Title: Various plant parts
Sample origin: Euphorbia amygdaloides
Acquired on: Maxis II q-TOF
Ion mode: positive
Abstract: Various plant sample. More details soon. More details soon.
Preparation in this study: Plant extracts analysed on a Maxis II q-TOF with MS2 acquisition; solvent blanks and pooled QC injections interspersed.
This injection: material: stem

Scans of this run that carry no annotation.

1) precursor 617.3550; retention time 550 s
strong (>30%): 335.1624 423.2151
medium (5-30%): 295.1707 313.1783 317.1523 336.1671 353.1674 424.2197
weak (<5%): 111.0432 161.1003 277.1629 287.1642 297.1009 314.1842 318.1552 401.2346 401.3348 615.3345

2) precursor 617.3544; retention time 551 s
strong (>30%): 335.1617 423.2148
medium (5-30%): 217.1196 287.1620 295.1702 313.1802 336.1664 424.2185 425.2223
weak (<5%): 173.1382 279.0844 317.1534 376.1893 383.3229 401.2334 423.2979 615.3277 615.3628

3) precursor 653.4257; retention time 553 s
strong (>30%): 88.0793 177.1275 259.1709 295.1653 313.1824 365.2103
medium (5-30%): 107.0848 108.0522 109.0729 231.0799 249.1755 279.1395 314.1807 337.1852 338.1881 474.3340 597.2987 651.3030

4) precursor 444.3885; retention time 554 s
strong (>30%): 209.1627 295.1696 339.1754 357.1885 365.2130
medium (5-30%): 121.0989 163.1501 225.1266 233.0993 253.1258 277.1572 296.1774 313.1784 340.1808 356.1917 358.1913 366.2150 442.3560

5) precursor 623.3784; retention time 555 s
strong (>30%): 277.1580 295.1710 337.1769 443.2387
medium (5-30%): 107.0483 149.0974 159.0824 163.1128 183.1182 227.1022 263.1465 267.1751 313.1815 355.1944 365.2123 383.2270 461.2634 621.2845

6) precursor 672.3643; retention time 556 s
strong (>30%): 107.0492 124.0399 149.0975 177.1287 277.1593 295.1702 418.2012 489.2472 545.3099
medium (5-30%): 278.1634 313.1805 323.1858 419.2062 433.1858 488.2427 506.2546 527.2982 584.2971

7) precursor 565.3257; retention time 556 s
strong (>30%): 313.1811
medium (5-30%): 133.0645 175.1145 251.1462 267.1765 277.1609 295.1707 314.1835
weak (<5%): 147.1166 207.1174 225.1304 249.1659 253.1242 296.1762 315.1876 355.1926 395.1826 563.2929

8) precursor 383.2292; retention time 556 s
strong (>30%): 295.1698 313.1816
medium (5-30%): 109.0996 119.0839 121.1026 161.0998 161.1348 175.1487 189.1646 191.1814 199.1133 225.1271 253.1214 267.1742 277.1631 296.1736 314.1821 365.2110

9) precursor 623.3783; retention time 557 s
strong (>30%): 277.1592 295.1701 313.1814 337.1797 443.2398
medium (5-30%): 83.0478 107.0505 149.0973 171.0840 177.1267 225.1307 267.1750 279.1428 355.1888 365.2146 383.2222 425.2233
weak (<5%): 171.0773

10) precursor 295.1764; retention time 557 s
strong (>30%): 225.1288
medium (5-30%): 161.0976 174.1333 185.0965 193.1020 199.1170 207.1197 209.1237 223.1131 226.1279 235.1131 235.1466 249.1634 253.1248 262.1343 262.1595 267.1751 277.1608

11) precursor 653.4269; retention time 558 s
strong (>30%): 88.0750 295.1717 313.1822
medium (5-30%): 89.0782 145.1082 149.0945 177.1276 213.0915 223.1208 253.1166 267.1755 314.1802 337.1753 357.1874 587.2898 597.3054
weak (<5%): 296.1681 401.2199

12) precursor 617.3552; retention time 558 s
strong (>30%): 335.1633 423.2142
medium (5-30%): 295.1710 313.1798 317.1530 336.1655 424.2173
weak (<5%): 173.1326 217.1214 267.1749 287.1626 296.1707 314.1847 318.1560 337.1739 353.1709 401.2328 425.2226

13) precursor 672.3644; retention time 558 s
strong (>30%): 107.0494 124.0401 149.0976 177.1290 277.1604 295.1711 418.2018
medium (5-30%): 150.1009 267.1759 278.1640 296.1741 313.1808 419.2037 488.2430 489.2482 506.2524 584.3005 585.3032

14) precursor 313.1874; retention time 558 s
strong (>30%): 121.1025 191.1078 207.1172 225.1300 253.1263 267.1754 285.1873 295.1688
medium (5-30%): 107.0856 119.0858 123.0462 123.0811 163.1146 171.0827 171.1188 209.1338 211.1112 296.1732

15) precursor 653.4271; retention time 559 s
strong (>30%): 88.0761 295.1710 313.1810
medium (5-30%): 145.0645 149.0973 177.1281 225.1283 253.1261 265.1664 279.1432 314.1884 337.1781 339.1827 356.1874 357.1775 365.2044 383.2224 597.3032

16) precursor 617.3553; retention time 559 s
strong (>30%): 335.1634 423.2144
medium (5-30%): 295.1700 313.1814 317.1504 336.1651 424.2165
weak (<5%): 173.1339 177.1287 217.1230 277.1628 287.1635 296.1726 314.1827 318.1539 353.1735 401.2285 425.2202

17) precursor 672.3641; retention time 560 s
strong (>30%): 107.0493 124.0396 149.0974 177.1289 277.1604 295.1710 418.2017
medium (5-30%): 150.1001 267.1758 278.1623 296.1747 313.1818 383.2209 419.2020 488.2428 489.2463 506.2522 584.2997

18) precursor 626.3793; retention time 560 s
strong (>30%): 277.1599 295.1709 337.1804 443.2433
medium (5-30%): 107.0494 149.0973 177.1292 267.1758 278.1636 296.1737 313.1803 338.1847 355.1899 365.2109 366.2131 383.2195 425.2324 444.2440

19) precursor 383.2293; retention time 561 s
strong (>30%): 295.1701 313.1802
medium (5-30%): 159.0823 161.0962 173.0972 187.1142 191.1436 199.1133 211.1107 225.1289 253.1248 267.1757 277.1601 296.1734 314.1848 365.2112 366.2148
weak (<5%): 121.1020

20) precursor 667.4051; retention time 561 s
strong (>30%): 295.1701 311.1637 371.1906
medium (5-30%): 102.0896 102.1049 107.0482 109.0979 124.0407 149.1000 203.1463 275.1459 277.1603 283.1661 293.1528 313.1801 337.1763 372.1900 473.2426

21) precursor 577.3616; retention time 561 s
strong (>30%): 177.1284 295.1700
medium (5-30%): 107.0496 178.1326 267.1751 277.1602 296.1741 313.1814
weak (<5%): 83.0844 108.0869 117.0913 159.0820 175.1358 183.1175 239.1101 265.1592 297.1747 314.1831

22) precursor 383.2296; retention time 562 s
strong (>30%): 295.1704 313.1807
medium (5-30%): 121.1013 137.0975 159.0828 161.0980 191.1447 199.1128 211.1116 225.1298 227.1443 253.1231 267.1743 271.1349 277.1613 296.1737 314.1834 365.2124

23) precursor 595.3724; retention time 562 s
strong (>30%): 295.1713 313.1804 383.2218 401.2326
medium (5-30%): 107.0491 121.1007 137.0968 177.1278 189.0936 191.1448 267.1770 277.1589 296.1746 297.1493 314.1846 365.2104 384.2228 402.2360

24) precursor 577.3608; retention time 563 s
strong (>30%): 177.1285 295.1705
medium (5-30%): 107.0490 178.1315 183.1182 277.1607 296.1745 313.1798
weak (<5%): 83.0859 121.0682 159.0816 175.1363 239.1100 249.1671 267.1778 278.1635 297.1756 314.1838

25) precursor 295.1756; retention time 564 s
strong (>30%): 225.1284
medium (5-30%): 187.1135 195.0801 199.1127 207.1202 210.1032 212.1143 226.1334 235.1115 239.1446 249.1660 251.1439 253.1263 253.1586 262.1406 265.1614 267.1721 277.1575

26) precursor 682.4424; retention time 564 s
strong (>30%): 88.0757
medium (5-30%): 89.0783 177.1300 295.1706 313.1796 401.2312 402.2377 617.3383
weak (<5%): 107.0492 199.1145 277.1591 296.1731 314.1833 365.2160 383.1856 383.2200 384.2166 403.2423

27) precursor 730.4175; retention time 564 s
strong (>30%): 149.0966 295.1751 418.2135 506.2510
medium (5-30%): 124.0412 135.0575 135.0811 151.1125 177.1278 277.1626 340.1875 383.2245 419.2008 488.2362 584.3027 672.3398 673.3784 730.4130

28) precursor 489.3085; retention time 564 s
strong (>30%): 177.1288 225.1302 295.1705
medium (5-30%): 107.0490 175.1138 178.1329 267.1743 296.1711 365.1761
weak (<5%): 83.0858 133.0670 147.1177 226.1317 239.1127 253.1228 268.1770 443.2939 489.3022

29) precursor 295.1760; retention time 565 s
strong (>30%): 225.1303 267.1751 277.1563
medium (5-30%): 147.0801 159.1156 197.0979 197.1325 199.1130 210.1083 226.1319 237.1269 239.1091 247.1147 249.1632 253.1242 253.1686 262.1406 265.1601

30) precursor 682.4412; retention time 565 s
strong (>30%): 88.0754 401.2309
medium (5-30%): 89.0776 177.1277 295.1699 313.1822 617.3440
weak (<5%): 107.0472 178.1337 267.1769 277.1636 296.1732 314.1841 335.1584 365.2126 383.2191 384.2264 402.2320

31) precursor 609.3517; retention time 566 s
strong (>30%): 295.1702 313.1804
medium (5-30%): 107.0492 149.0959 159.0798 177.1292 183.1196 199.1112 267.1760 277.1610 278.1607 296.1743 337.1840 355.1903 365.2116 383.2237 401.2327 443.2404

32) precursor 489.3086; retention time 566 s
strong (>30%): 177.1293 225.1294 295.1701
medium (5-30%): 107.0512 133.0663 175.1119 176.1183 178.1296 295.1345 295.2054 296.1731 365.1738
weak (<5%): 105.0689 147.0836 226.1320 297.1797 419.2582 471.2921

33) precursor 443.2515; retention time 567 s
strong (>30%): 295.1701
medium (5-30%): 171.0814 199.1132 267.1762 277.1590 296.1723 313.1801 355.1900 356.1937 357.1853 365.2112 383.2255 425.2311
weak (<5%): 121.1021 187.1105 211.1137 278.1640 366.2163

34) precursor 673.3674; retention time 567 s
strong (>30%): 107.0496 124.0404 149.0973 177.1279 277.1596 295.1707 418.2008
medium (5-30%): 150.1022 267.1771 278.1641 296.1733 313.1816 419.2016 488.2426 489.2498 506.2532 584.2997 585.3043

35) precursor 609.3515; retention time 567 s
strong (>30%): 295.1712 313.1817
medium (5-30%): 107.0484 149.0968 177.1300 199.1119 211.1105 225.1286 267.1736 277.1592 296.1729 314.1854 337.1781 355.1903 365.2122 383.2250 401.2307 443.2424

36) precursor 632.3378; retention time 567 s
strong (>30%): 317.1522 377.1730 465.2256
medium (5-30%): 189.0910 267.1766 277.1599 295.1716 296.1757 318.1561 335.1591 378.1749 405.2046 406.2085 437.1888 466.2311
weak (<5%): 259.1295 299.1398 467.2361

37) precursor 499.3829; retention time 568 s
strong (>30%): 236.1295 254.1404 310.2017
medium (5-30%): 255.1467 311.2059 366.2667 422.3204 423.3339 482.3487
weak (<5%): 163.1142 190.1239 237.1341 252.1246 292.1966 308.1938 312.2057 367.2653 483.3516

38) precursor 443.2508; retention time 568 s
strong (>30%): 295.1704
medium (5-30%): 211.1133 277.1580 278.1635 296.1734 313.1796 355.1906 357.1869 365.2106 366.2119 383.2255
weak (<5%): 121.1007 171.0827 225.1294 267.1722 356.1870 425.2251 426.2329

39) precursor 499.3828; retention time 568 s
strong (>30%): 236.1291 254.1399 310.2031
medium (5-30%): 255.1426 311.2062 366.2636 422.3253 423.3350 482.3421
weak (<5%): 208.1360 237.1333 252.1225 253.1289 292.1902 308.1866 312.2099 367.2685 499.3756

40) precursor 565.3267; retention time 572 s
strong (>30%): 313.1802
medium (5-30%): 133.0658 175.1138 267.1764 295.1715 314.1837 355.1932
weak (<5%): 123.0807 207.1181 211.1151 217.1239 225.1290 251.1462 253.1258 277.1595 285.1883 296.1744 373.2037

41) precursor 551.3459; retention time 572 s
strong (>30%): 295.1706 313.1808
medium (5-30%): 107.0494 133.0655 159.0839 175.0788 193.0899 197.0980 207.1199 225.1313 249.1629 251.1441 267.1765 277.1587 285.1842 296.1735 314.1842 331.1892

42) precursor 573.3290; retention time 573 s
strong (>30%): 353.1730
medium (5-30%): 335.1619 354.1758
weak (<5%): 295.1701 313.1863 314.1840 336.1654 355.1824

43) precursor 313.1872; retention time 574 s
strong (>30%): 123.0805 225.1279 253.1223 267.1760 295.1703
medium (5-30%): 107.0857 123.0444 163.1125 171.0818 197.1368 199.1127 207.1184 209.1327 211.1132 217.1231 249.1643 277.1606 296.1747

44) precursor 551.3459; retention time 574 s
strong (>30%): 295.1704 313.1810
medium (5-30%): 107.0497 133.0660 147.0818 193.0919 203.1443 207.1188 211.1147 225.1298 249.1657 251.1457 253.1237 267.1762 277.1588 296.1750 314.1841 331.1906

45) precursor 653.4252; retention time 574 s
strong (>30%): 88.0750 295.1689 313.1822
medium (5-30%): 102.0922 109.1012 133.0678 221.1365 267.1790 277.1559 296.1721 311.1589 314.1862 323.2529 337.1938 355.1957 365.2010 443.2346 444.2470

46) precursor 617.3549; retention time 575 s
strong (>30%): 335.1614 423.2137
medium (5-30%): 295.1740 313.1841 317.1542 336.1656 395.1787 424.2156 615.3322
weak (<5%): 173.1257 217.1189 267.1720 287.1637 314.1836 353.1636 396.1824 401.2323 615.3821

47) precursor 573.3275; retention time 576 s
strong (>30%): 353.1729
medium (5-30%): 335.1620 354.1765
weak (<5%): 295.1713 313.1807 314.1870 336.1681 355.1831

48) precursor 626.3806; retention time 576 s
strong (>30%): 277.1609 295.1705 337.1815 443.2411
medium (5-30%): 107.0491 149.0969 177.1300 267.1745 278.1632 296.1732 313.1802 338.1866 355.1906 365.2119 366.2120 383.2224 425.2327 444.2460

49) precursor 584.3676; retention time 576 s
strong (>30%): 177.1284 267.1760 295.1703 313.1802
medium (5-30%): 107.0502 175.0768 199.1161 225.1277 239.1827 249.1634 253.1229 277.1590 280.1572 285.1850 296.1744 314.1839 337.1805 355.1921

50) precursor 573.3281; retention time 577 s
strong (>30%): 353.1736
medium (5-30%): 314.1844 335.1605 354.1778
weak (<5%): 313.1797 336.1618 355.1792 371.1865

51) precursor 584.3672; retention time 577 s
strong (>30%): 177.1293 267.1754 295.1710 313.1811
medium (5-30%): 107.0493 211.1122 225.1287 237.1299 249.1646 253.1223 268.1780 277.1579 280.1553 285.1851 296.1733 314.1862 337.1796 355.1920

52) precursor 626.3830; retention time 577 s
strong (>30%): 149.0976 277.1589 295.1706 337.1797 443.2417
medium (5-30%): 107.0500 177.1294 267.1767 278.1628 296.1731 313.1796 314.1830 338.1851 355.1901 365.2112 383.2211 425.2336 444.2431

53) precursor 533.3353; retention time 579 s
strong (>30%): 107.0502 133.0660 203.1452 267.1776 295.1696 313.1799
medium (5-30%): 109.1005 225.1258 237.1269 253.1213 255.1376 277.1597 283.1718 285.1826 296.1736 314.1865 497.3061 515.3125

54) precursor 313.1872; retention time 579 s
strong (>30%): 123.0801 225.1295 253.1248 267.1747 295.1703
medium (5-30%): 107.0860 123.0434 145.1019 163.1130 171.0815 197.0974 199.1145 207.1190 211.1125 217.1245 277.1602 285.1855 296.1731

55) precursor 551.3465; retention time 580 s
strong (>30%): 295.1706 313.1813
medium (5-30%): 107.0491 133.0654 159.0818 193.0945 203.1445 207.1184 225.1285 249.1657 251.1445 253.1231 267.1755 277.1597 285.1867 296.1727 314.1837 331.1901

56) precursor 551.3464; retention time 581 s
strong (>30%): 295.1704 313.1813
medium (5-30%): 107.0488 133.0660 193.0889 203.1440 207.1191 211.1137 225.1300 249.1648 251.1440 253.1232 267.1746 277.1597 285.1864 296.1734 314.1837 331.1912

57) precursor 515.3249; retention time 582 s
strong (>30%): 133.0665 203.1451
medium (5-30%): 105.0689 107.0501 109.1013 147.0822 175.1493 204.1469 267.1747 295.1736 296.1790
weak (<5%): 91.0568 95.0855 108.0527 119.0857 134.0682 497.3054 498.3097

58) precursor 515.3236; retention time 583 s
strong (>30%): 133.0657 203.1446
medium (5-30%): 107.0491 109.1010 147.0836 204.1477 267.1748 295.1695 497.3144
weak (<5%): 105.0691 134.0675 161.1358 175.1499 176.1543 211.1001 277.1584 296.1723 498.3128

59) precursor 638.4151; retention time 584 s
strong (>30%): 88.0759 313.1820
medium (5-30%): 89.0780 267.1755 295.1721 314.1865 353.1702 573.3181
weak (<5%): 109.1023 139.1123 163.1153 203.1449 225.1271 253.1275 277.1591 285.1884 296.1757 331.1873

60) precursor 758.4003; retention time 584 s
strong (>30%): 177.1281 434.1963
medium (5-30%): 107.0495 124.0394 293.1561 311.1665 416.1855 435.2007 476.2060 522.2501 523.2502 564.2581 758.3892
weak (<5%): 106.0310 178.1328 295.1321 399.2162 477.2101
